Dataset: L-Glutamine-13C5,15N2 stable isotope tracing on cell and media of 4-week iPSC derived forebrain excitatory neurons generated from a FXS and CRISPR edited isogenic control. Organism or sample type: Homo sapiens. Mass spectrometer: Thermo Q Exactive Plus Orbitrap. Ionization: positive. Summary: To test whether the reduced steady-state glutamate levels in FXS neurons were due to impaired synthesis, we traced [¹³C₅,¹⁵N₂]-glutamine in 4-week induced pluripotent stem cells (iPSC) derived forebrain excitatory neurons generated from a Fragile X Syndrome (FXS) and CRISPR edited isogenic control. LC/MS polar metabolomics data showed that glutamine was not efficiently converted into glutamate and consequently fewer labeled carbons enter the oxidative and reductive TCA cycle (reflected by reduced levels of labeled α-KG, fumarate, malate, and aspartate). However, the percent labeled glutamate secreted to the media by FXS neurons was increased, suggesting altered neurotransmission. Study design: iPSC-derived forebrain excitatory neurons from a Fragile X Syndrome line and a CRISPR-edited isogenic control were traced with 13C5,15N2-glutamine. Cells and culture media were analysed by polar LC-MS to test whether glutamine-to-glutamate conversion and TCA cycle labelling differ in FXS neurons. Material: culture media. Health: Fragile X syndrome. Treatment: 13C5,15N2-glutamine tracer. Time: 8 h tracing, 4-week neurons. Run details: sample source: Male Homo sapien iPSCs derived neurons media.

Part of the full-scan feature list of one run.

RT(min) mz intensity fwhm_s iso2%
5.01 521.169 2.1e5 11 -
5.01 122.097 9.5e4 16 -
5.01 339.264 7.9e4 32 -
5.01 140.071 6.5e4 17 -
5.01 167.107 5.5e4 10 -
5.03 466.197 6.1e5 14 -
5.03 710.274 2.4e5 14 -
5.03 214.099 1.3e5 36 -
5.03 95.086 8.2e4 11 -
5.06 759.266 2.4e5 14 -
5.06 328.210 1.8e5 16 -
5.06 516.163 1.5e5 13 -
5.06 391.284 1.2e5 50 -
5.06 137.107 6.8e4 14 -
5.08 74.061 6.9e5 9 -
5.08 151.098 2.7e5 13 -
5.08 221.092 2.2e5 14 -
5.08 99.092 1.6e5 10 -
5.08 517.158 1.3e5 10 -
5.08 360.180 1.2e5 16 -
5.08 150.103 1.2e5 13 -
5.10 262.165 5.4e5 23 -
5.10 239.082 4.6e5 9 -
5.10 169.097 4.5e5 14 -
5.10 166.098 2.1e5 33 -
5.10 720.295 1.8e5 13 -
5.10 538.119 1.4e5 10 -
5.10 153.102 1.2e5 13 -
5.13 117.139 5.6e5 11 -
5.13 152.071 4.0e5 20 -
5.13 753.257 2.0e5 18 -
5.13 146.027 1.6e5 20 -
5.13 352.165 1.5e5 14 -
5.13 81.920 1.3e5 13 -
5.13 698.312 1.0e5 9 -
5.15 531.123 1.8e5 11 -
5.15 130.123 1.5e5 13 -
5.15 164.038 1.5e5 27 -
5.17 173.129 6.3e5 38 -
5.17 198.080 4.5e5 11 -
5.17 132.097 1.8e5 10 -
5.17 740.285 1.6e5 10 -
5.20 239.147 5.0e5 13 -
5.20 157.134 4.4e5 18 -
5.20 84.045 2.9e5 24 -
5.20 481.196 2.0e5 13 -
5.20 354.169 1.7e5 23 -
5.20 198.068 1.2e5 13 -
5.22 105.045 2.3e5 9 -
5.22 193.134 1.5e5 162 -
5.25 239.069 4.8e5 16 -
5.25 120.102 3.8e5 31 -
5.25 111.075 3.7e5 35 -
5.25 134.106 2.0e5 20 -
5.25 338.211 2.0e5 13 -
5.27 114.111 2.1e5 11 -
5.29 149.071 1.7e5 159 -
5.32 79.478 2.3e5 14 -
5.34 168.077 5.8e5 33 -
5.34 607.239 2.7e5 26 -
5.34 726.287 2.1e5 18 -
5.36 342.169 4.4e5 54 -
5.36 451.197 2.9e5 25 -
5.36 278.065 2.3e5 31 -
5.39 180.077 7.9e5 31 -
5.39 297.159 7.8e5 47 -
5.39 76.076 7.6e5 23 -
5.39 326.174 3.6e5 20 -
5.39 134.081 2.6e5 11 -
5.41 239.156 3.8e5 13 -
5.41 85.029 3.7e5 17 -
5.43 242.098 4.8e5 24 -
5.43 137.082 3.7e5 18 -
5.46 199.084 7.3e5 33 -
5.46 152.037 7.1e5 30 -
5.46 286.159 6.5e5 38 -
5.46 93.045 2.9e5 20 -
5.46 461.218 2.8e5 31 -
5.48 74.061 7.2e5 33 -
5.48 174.149 5.5e5 21 -
5.48 212.101 3.2e5 13 -
5.48 81.976 1.8e5 18 -
5.51 119.300 4.0e5 25 -
5.51 79.478 3.9e5 14 -
5.51 80.050 2.6e5 24 -
5.51 237.091 2.6e5 35 -
5.53 221.095 5.8e5 25 -
5.53 312.195 5.3e5 17 -
5.53 377.217 4.8e5 13 -
5.53 953.902 4.4e5 18 -
5.53 119.090 3.6e5 18 -
5.53 734.276 2.2e5 16 -
5.55 477.176 9.4e5 27 -
5.55 87.094 9.0e5 27 -
5.55 106.087 8.0e5 27 -
5.58 326.174 4.0e5 10 -
5.58 409.211 2.5e5 54 -
5.58 144.102 2.3e5 14 -
5.60 239.228 9.3e5 14 -
5.60 101.071 2.6e5 24 -
5.60 533.125 2.6e5 14 -
5.60 129.066 1.5e5 26 -
5.62 136.087 2.2e5 59 -
5.62 607.239 2.2e5 9 -
5.62 127.073 1.9e5 9 -
5.65 127.087 8.7e5 78 -
5.65 102.055 4.0e5 21 -
5.65 109.076 3.2e5 70 -
5.65 91.030 2.0e5 58 -
5.65 488.190 1.8e5 9 -
5.65 105.045 1.6e5 45 -
5.67 239.067 8.7e5 7 -
5.67 113.071 4.5e5 104 -
5.67 159.092 3.4e5 17 -
5.67 135.028 3.3e5 10 -
5.67 451.197 2.4e5 10 -
5.67 133.134 2.3e5 10 -
5.67 286.168 2.2e5 7 -
5.67 148.087 1.7e5 6 -
5.67 158.118 1.3e5 19 -
5.69 138.049 8.8e5 16 -
5.69 132.099 3.6e5 13 -
5.69 394.171 2.8e5 10 -
5.69 81.920 2.2e5 7 -
5.69 151.055 2.1e5 10 -
5.69 262.128 1.8e5 10 -
5.69 212.091 1.5e5 13 -
5.72 74.061 7.4e5 27 -
5.72 133.099 5.1e5 6 -
5.72 109.064 3.1e5 16 -
5.72 134.035 2.5e5 16 -
5.72 87.027 1.9e5 9 -
5.72 461.218 1.6e5 9 -
5.72 121.040 1.1e5 20 -
5.74 164.092 8.1e5 17 -
5.74 753.256 3.7e5 21 -
5.74 248.149 3.6e5 24 -
5.74 166.108 2.1e5 16 -
5.74 132.081 1.8e5 13 -
5.74 354.079 1.6e5 17 -
5.74 158.068 1.4e5 9 -
5.74 228.196 1.2e5 97 -
5.74 368.425 1.2e5 19 -
5.74 149.060 1.0e5 95 -
5.74 130.050 8.4e4 17 -
5.77 759.267 5.1e5 7 -
5.77 710.275 3.3e5 10 -
5.77 146.060 3.3e5 19 -
5.77 720.295 3.2e5 9 -
5.77 280.139 3.0e5 14 -
5.77 781.249 1.8e5 7 -
5.77 760.584 9.6e4 13 -
5.77 148.116 9.6e4 9 -
5.77 391.284 8.8e4 54 -
5.77 212.085 8.1e4 42 -
5.77 154.072 6.6e4 10 -
5.79 302.114 6.6e5 23 -
5.79 521.170 3.6e5 12 -
5.79 89.071 1.2e5 103 -
5.79 75.056 1.1e5 121 -
5.79 189.087 6.5e4 14 -
5.79 116.069 5.4e4 10 -
5.81 472.176 3.6e5 12 -
5.81 482.196 2.5e5 10 -
5.81 196.098 2.2e5 17 -
5.81 543.151 1.7e5 7 -
5.81 223.154 1.7e5 98 -
5.81 504.174 9.9e4 7 -
5.81 494.158 7.9e4 10 -
5.81 383.217 6.7e4 28 -
5.81 181.108 6.4e4 38 -
5.81 178.098 6.1e4 28 -
5.81 732.256 6.0e4 6 -
5.84 283.070 9.6e5 13 -
5.84 298.154 2.4e5 12 -
5.84 132.056 8.0e4 101 -
5.84 220.118 7.2e4 62 -
5.84 164.082 6.7e4 35 -
5.84 138.103 5.6e4 45 -
5.84 123.081 4.3e4 15 -
5.86 299.044 2.3e5 10 -
5.86 168.066 1.9e5 23 -
5.86 249.061 1.2e5 9 -
5.86 126.103 7.9e4 83 -
5.86 87.045 7.2e4 49 -
5.86 87.056 7.1e4 39 -
5.86 91.095 6.6e4 30 -
5.86 228.123 4.9e4 10 -
5.86 326.280 4.3e4 20 -
5.89 144.982 6.3e5 23 -
5.89 138.055 2.5e5 22 -
5.89 323.062 1.1e5 16 -
5.89 215.103 5.2e4 6 -
5.89 184.108 5.2e4 17 -
5.89 161.092 5.1e4 25 -
5.89 128.090 4.6e4 7 -
5.91 112.051 6.4e5 19 -
5.91 166.098 1.1e5 58 -
5.91 251.070 9.6e4 22 -
5.91 186.076 6.8e4 29 -
5.91 99.067 6.0e4 35 -
5.91 211.144 4.7e4 14 -
5.91 122.060 4.4e4 30 -
5.91 258.109 3.6e4 10 -
5.93 418.112 8.5e5 25 -
5.93 134.118 4.0e5 29 -
5.93 266.074 3.1e5 17 -
5.93 244.093 2.2e5 17 -
5.93 440.094 1.2e5 16 -
5.93 282.049 8.5e4 13 -
5.93 301.093 6.4e4 25 -
5.93 154.990 5.8e4 20 -
5.93 154.123 5.7e4 25 -
5.93 156.150 5.4e4 12 -
5.93 309.227 4.3e4 17 -
5.96 206.104 3.6e5 32 -
5.96 157.061 1.2e5 25 -
5.96 85.040 5.3e4 15 -
5.96 610.184 4.5e4 15 -
5.96 166.123 3.9e4 20 -
5.98 237.087 5.1e4 19 -
5.98 195.113 4.8e4 19 -
6.01 186.944 5.9e4 13 -
6.01 120.056 5.6e4 32 -
6.01 300.646 3.8e4 16 -
6.01 209.154 3.5e4 10 -
6.03 128.954 7.8e5 26 -
6.03 122.007 6.4e4 12 -
6.03 212.033 5.8e4 20 -
6.03 170.096 5.7e4 49 -
6.03 436.342 4.8e4 23 -
6.03 163.112 4.6e4 25 -
6.06 144.928 2.7e5 26 -
6.06 137.984 5.6e4 17 -
6.06 234.918 4.9e4 9 -
6.06 108.056 4.4e4 33 -
6.06 155.093 3.8e4 10 -
6.06 140.959 3.7e4 10 -
6.06 245.150 3.7e4 10 -
6.06 183.092 3.3e4 10 -
6.08 106.053 1.2e5 98 -
6.08 172.170 8.0e4 97 -
6.08 150.128 6.7e4 36 -
6.08 133.076 5.5e4 23 -
6.08 193.108 5.0e4 16 -
6.10 227.086 7.9e4 16 -
6.10 194.067 4.6e4 15 -
6.10 130.098 3.8e4 10 -
6.10 113.091 3.7e4 12 -
6.13 167.154 2.6e5 25 -
6.13 155.082 1.2e5 120 -
6.13 236.149 9.1e4 32 -
6.13 209.139 8.5e4 48 -
6.13 194.048 7.5e4 46 -
6.13 177.113 4.7e4 20 -
6.13 284.961 4.5e4 15 -
6.15 146.165 6.8e5 39 -
6.15 115.087 4.9e5 40 -
6.15 107.061 4.0e5 101 -
6.15 152.057 3.0e5 30 -
6.15 174.039 1.8e5 16 -
6.15 241.184 1.0e5 46 -
6.15 220.041 7.0e4 25 -
6.15 142.098 5.9e4 28 -
6.15 227.114 5.3e4 23 -
6.15 221.092 4.9e4 17 -
6.18 122.072 7.4e5 13 -
6.18 178.108 1.4e5 26 -
6.18 221.075 1.3e5 28 -
6.18 205.084 6.5e4 30 -
6.18 216.049 6.0e4 17 -
6.18 268.014 5.2e4 14 -
6.18 209.165 5.1e4 25 -
6.18 536.165 4.1e4 9 -
6.20 123.103 7.0e5 7 -
6.20 282.120 4.6e5 17 -
6.20 159.149 9.3e4 97 -
6.20 204.087 7.7e4 43 -
6.20 166.108 7.4e4 12 -
6.20 186.113 6.0e4 39 -
6.20 201.160 5.5e4 19 -
6.20 193.118 5.4e4 10 -
6.20 164.930 5.0e4 30 -
6.22 84.056 6.5e4 30 -
6.22 203.139 6.4e4 35 -
6.22 150.078 6.0e4 20 -
6.22 128.047 5.8e4 20 -
6.25 245.076 3.9e5 19 -
6.25 258.071 1.0e5 16 -
6.25 261.144 6.6e4 32 -
6.25 135.067 4.6e4 17 -
6.25 150.091 4.4e4 23 -
6.27 74.061 6.2e5 14 -
6.27 244.079 2.9e5 23 -
6.27 202.043 2.2e5 23 -
6.27 222.109 1.5e5 17 -
6.27 82.049 8.3e4 16 -
6.27 238.086 7.9e4 19 -
6.27 150.103 6.8e4 46 -
6.27 211.144 5.5e4 9 -
6.27 133.080 5.3e4 30 -
6.27 97.085 4.5e4 9 -
6.27 188.092 4.5e4 23 -
6.27 175.119 4.2e4 17 -
6.30 147.113 8.0e5 9 -
6.30 166.072 6.2e5 17 -
6.30 185.165 2.3e5 26 -
6.30 320.143 1.5e5 17 -
6.30 122.100 8.4e4 10 -
6.30 135.092 8.2e4 61 -
6.30 134.081 7.9e4 33 -
6.30 365.207 6.5e4 38 -
6.30 112.040 6.3e4 36 -
6.30 101.060 5.8e4 42 -
6.30 398.232 5.7e4 32 -
6.30 261.121 5.6e4 12 -
6.30 336.120 5.3e4 12 -
6.30 206.067 5.2e4 30 -
6.30 146.118 4.9e4 20 -
6.30 104.037 4.5e4 12 -
6.30 81.070 4.3e4 28 -
6.32 129.102 8.1e5 29 -
6.32 76.095 7.3e5 16 -
6.32 130.086 6.7e5 19 -
6.32 148.097 3.8e5 75 -
6.32 298.161 1.3e5 12 -
6.32 217.118 8.7e4 23 -
6.32 198.974 7.1e4 19 -
6.32 373.138 6.6e4 14 -
6.32 400.887 6.4e4 28 -
6.32 165.068 6.1e4 28 -
6.32 203.077 5.9e4 10 -
6.32 259.190 5.1e4 22 -
6.32 112.100 4.7e4 7 -
6.32 314.139 4.6e4 7 -
6.35 162.050 6.2e5 19 -
6.35 188.054 3.1e5 17 -
6.35 339.195 1.6e5 13 -
6.35 301.111 1.4e5 16 -
6.35 190.144 1.2e5 23 -
6.35 126.128 5.7e4 16 -
6.35 140.126 5.5e4 43 -
6.35 356.218 5.3e4 7 -
6.35 245.101 5.1e4 36 -
6.35 734.568 5.1e4 13 -
6.35 160.133 4.4e4 9 -
6.37 159.113 8.2e5 25 -
6.37 118.090 2.5e5 14 -
6.37 284.099 2.0e5 17 -
6.37 313.176 6.4e4 39 -
6.37 266.080 6.1e4 16 -
6.39 223.075 2.1e5 17 -
6.39 118.071 2.0e5 7 -
6.39 113.035 1.6e5 20 -
6.39 268.212 7.0e4 35 -
6.39 257.124 5.5e4 17 -
6.39 226.108 5.3e4 19 -
6.39 95.024 5.3e4 14 -
6.42 306.081 4.7e5 16 -
6.42 130.123 8.8e4 51 -
6.42 263.135 6.0e4 19 -
6.42 326.280 5.1e4 10 -
6.44 74.061 6.4e5 14 -
6.44 322.055 2.4e5 14 -
6.44 190.107 2.1e5 101 -
6.44 299.095 9.3e4 7 -
6.44 200.027 7.5e4 10 -
6.44 143.118 7.3e4 71 -
6.44 165.051 5.9e4 6 -
6.44 297.242 5.8e4 12 -
6.44 260.197 5.4e4 17 -
6.44 280.169 5.2e4 35 -
6.44 84.064 4.9e4 12 -
6.47 291.640 9.8e4 36 -
6.47 170.129 7.7e4 10 -
6.47 142.948 7.2e4 80 -
6.47 271.143 5.7e4 16 -
6.47 167.118 5.3e4 36 -
6.49 364.171 3.9e5 13 -
6.49 160.035 2.6e5 17 -
6.49 116.062 1.6e5 12 -
6.49 160.108 1.5e5 13 -
6.49 194.103 1.0e5 22 -
6.49 121.076 9.2e4 68 -
6.49 341.095 9.2e4 10 -
6.49 224.128 6.2e4 22 -
6.51 319.114 5.5e5 12 -
6.51 116.066 5.4e5 16 -
6.51 116.065 3.0e5 16 -
6.51 162.076 2.4e5 29 -
6.51 116.078 2.3e5 17 -
6.51 116.031 1.1e5 16 -
6.51 163.108 7.3e4 46 -
6.51 203.103 6.6e4 25 -
6.51 127.123 5.8e4 14 -
6.51 188.128 5.2e4 12 -
6.54 193.170 1.5e5 30 -
6.54 156.102 9.2e4 46 -
6.54 174.113 7.1e4 67 -
6.54 156.150 7.1e4 69 -
